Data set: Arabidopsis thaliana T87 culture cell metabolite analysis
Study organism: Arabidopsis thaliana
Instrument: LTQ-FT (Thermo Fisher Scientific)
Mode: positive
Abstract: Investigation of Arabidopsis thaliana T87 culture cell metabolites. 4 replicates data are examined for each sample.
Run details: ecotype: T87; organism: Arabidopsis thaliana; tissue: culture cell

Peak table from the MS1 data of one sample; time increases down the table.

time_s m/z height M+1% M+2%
686 256.043 4.1e3 - -
687 789.053 1.5e4 - -
688 407.037 3.3e3 - -
689 409.020 1.1e4 - -
691 597.026 9.0e3 - -
692 252.216 1.7e4 - -
693 250.209 6.3e3 - -
695 270.097 9.8e3 - -
696 230.990 8.9e3 - -
696 223.445 5.6e3 - -
697 436.343 7.8e3 - -
698 270.097 7.4e3 - -
699 266.232 1.6e4 - -
699 294.261 1.5e4 - -
701 207.159 3.7e3 - -
702 207.159 6.7e3 - -
702 250.209 4.9e3 - -
702 324.207 4.8e3 - -
703 252.217 1.9e4 - -
703 391.285 9.7e3 - -
706 332.130 9.4e3 - -
706 360.150 7.6e3 - -
707 332.134 4.7e4 14 -
709 207.159 6.0e3 - -
712 249.206 1.8e4 - -
717 271.188 6.6e3 - -
718 307.079 2.6e4 34 -
718 635.142 1.5e4 - -
719 394.092 1.7e4 53 -
719 266.232 1.7e4 - -
719 651.116 1.2e4 - -
720 403.097 1.7e4 - -
720 306.577 1.2e4 - -
721 306.580 2.4e4 - -
721 394.607 1.4e4 - -
721 307.581 1.1e4 - -
721 306.578 1.0e4 - -
721 223.446 8.6e3 - -
724 249.206 3.3e4 - -
724 252.217 1.8e4 - -
725 294.268 6.0e3 - -
726 266.232 1.4e4 - -
728 295.267 1.2e4 - -
728 307.085 9.3e3 - -
728 436.342 6.4e3 - -
729 224.185 5.1e3 - -
729 207.159 3.9e3 - -
732 409.019 7.2e3 - -
734 295.267 1.1e4 - -
734 360.150 9.3e3 - -
734 223.445 4.7e3 - -
735 735.021 1.2e4 - -
735 366.066 8.5e3 - -
735 391.284 8.2e3 - -
739 385.129 1.4e4 - -
742 271.187 8.6e3 - -
743 252.217 1.7e4 - -
744 295.267 1.1e4 - -
745 437.134 2.3e4 - -
746 266.232 1.5e4 - -
746 437.126 4.3e3 - -
748 391.284 1.0e4 - -
748 295.267 1.0e4 - -
748 380.301 7.4e3 - -
748 312.130 7.1e3 - -
750 448.145 1.1e4 - -
750 294.267 8.0e3 - -
751 268.104 7.1e3 - -
751 380.302 5.3e3 - -
752 332.134 4.9e4 18 -
752 332.130 1.1e4 - -
752 241.154 9.2e3 - -
753 515.112 6.0e3 - -
753 250.209 5.0e3 - -
755 322.107 7.0e3 - -
757 393.035 1.1e4 - -
757 316.034 8.6e3 - -
758 327.139 7.4e3 - -
758 391.285 7.3e3 - -
758 316.034 5.5e3 - -
760 295.267 1.1e4 - -
760 436.343 1.0e4 - -
761 266.233 1.4e4 - -
761 268.104 8.4e3 - -
762 328.125 2.6e4 - -
770 207.159 5.4e3 - -
773 414.163 1.1e4 - -
773 241.155 7.4e3 - -
774 380.301 1.1e4 - -
776 284.099 7.5e3 - -
777 241.154 6.9e3 - -
778 250.209 5.5e3 - -
780 266.232 1.9e4 - -
781 268.101 4.5e4 - -
783 252.216 1.6e4 - -
783 269.101 8.9e3 - -
785 269.106 2.3e4 - -
791 207.159 5.8e3 - -
794 271.188 6.8e3 - -
795 286.091 1.8e4 - -
798 391.284 1.0e4 - -
798 271.187 7.1e3 - -
798 250.209 5.1e3 - -
799 295.267 1.3e4 - -
804 286.089 2.2e4 - -
804 284.100 1.2e4 - -
804 436.343 9.2e3 - -
805 250.209 5.7e3 - -
805 288.108 5.0e3 - -
805 207.159 4.3e3 - -
806 271.188 7.6e3 - -
808 342.140 6.4e3 - -
811 223.444 4.9e3 - -
812 284.096 1.6e4 - -
812 567.192 1.0e4 - -
813 294.273 2.3e3 - -
814 271.188 1.0e4 - -
815 306.100 1.1e4 - -
815 294.267 7.8e3 - -
816 266.232 1.8e4 - -
818 295.267 1.6e4 - -
818 336.123 1.1e4 - -
819 207.159 7.0e3 - -
820 416.119 8.8e3 - -
822 342.142 1.5e4 - -
825 294.273 2.9e3 - -
826 250.209 6.5e3 - -
827 342.136 1.3e4 - -
832 271.188 8.9e3 - -
832 538.115 6.4e3 - -
835 271.188 9.0e3 - -
835 302.087 7.8e3 - -
837 436.343 8.1e3 - -
837 269.062 3.0e3 - -
840 286.092 1.3e4 - -
841 295.267 1.6e4 - -
842 294.280 3.1e3 - -
843 207.159 6.6e3 - -
843 360.150 4.8e3 - -
843 224.185 4.2e3 - -
846 249.206 3.3e4 19 -
847 436.343 9.1e3 - -
848 251.150 1.7e4 - -
848 269.064 4.5e3 - -
849 271.188 1.0e4 - -
850 416.142 6.8e3 - -
853 240.180 6.2e3 - -
856 207.159 6.4e3 - -
857 391.284 8.0e3 - -
863 287.094 1.0e4 - -
864 286.089 2.4e4 - -
864 448.146 2.3e4 - -
864 223.445 5.9e3 - -
865 295.267 1.3e4 - -
865 327.119 6.2e3 - -
870 300.108 7.6e3 - -
871 295.267 1.7e4 - -
872 207.159 5.7e3 - -
875 300.107 9.1e3 - -
875 360.150 4.2e3 - -
878 271.188 9.3e3 - -
878 689.162 5.3e3 - -
878 240.180 4.4e3 - -
879 252.218 1.0e4 - -
880 493.205 1.5e4 - -
881 688.157 1.5e4 - -
882 207.159 7.0e3 - -
882 391.284 5.7e3 - -
882 271.189 5.3e3 - -
883 271.074 4.2e3 - -
885 294.266 7.0e3 - -
886 223.446 6.3e3 - -
887 224.073 7.5e3 - -
887 448.137 1.8e4 26 -
887 247.129 4.5e3 - -
888 436.342 8.4e3 - -
888 224.071 4.0e3 - -
889 791.373 9.2e3 - -
889 240.180 7.5e3 - -
890 271.188 1.1e4 - -
890 391.285 8.7e3 - -
891 396.189 1.1e4 - -
891 253.220 4.6e3 - -
892 266.232 2.2e4 - -
894 294.256 2.8e3 - -
898 448.128 1.4e4 - -
901 249.207 1.4e4 - -
901 271.188 1.0e4 - -
903 295.267 1.8e4 - -
903 324.207 5.1e3 - -
904 218.065 3.9e3 - -
905 267.236 4.2e3 - -
907 249.206 3.2e4 - -
911 448.128 9.8e3 - -
913 271.188 1.3e4 - -
914 226.071 2.1e4 - -
916 295.267 1.5e4 - -
916 207.159 6.2e3 - -
919 210.077 1.2e4 - -
920 433.128 4.2e3 - -
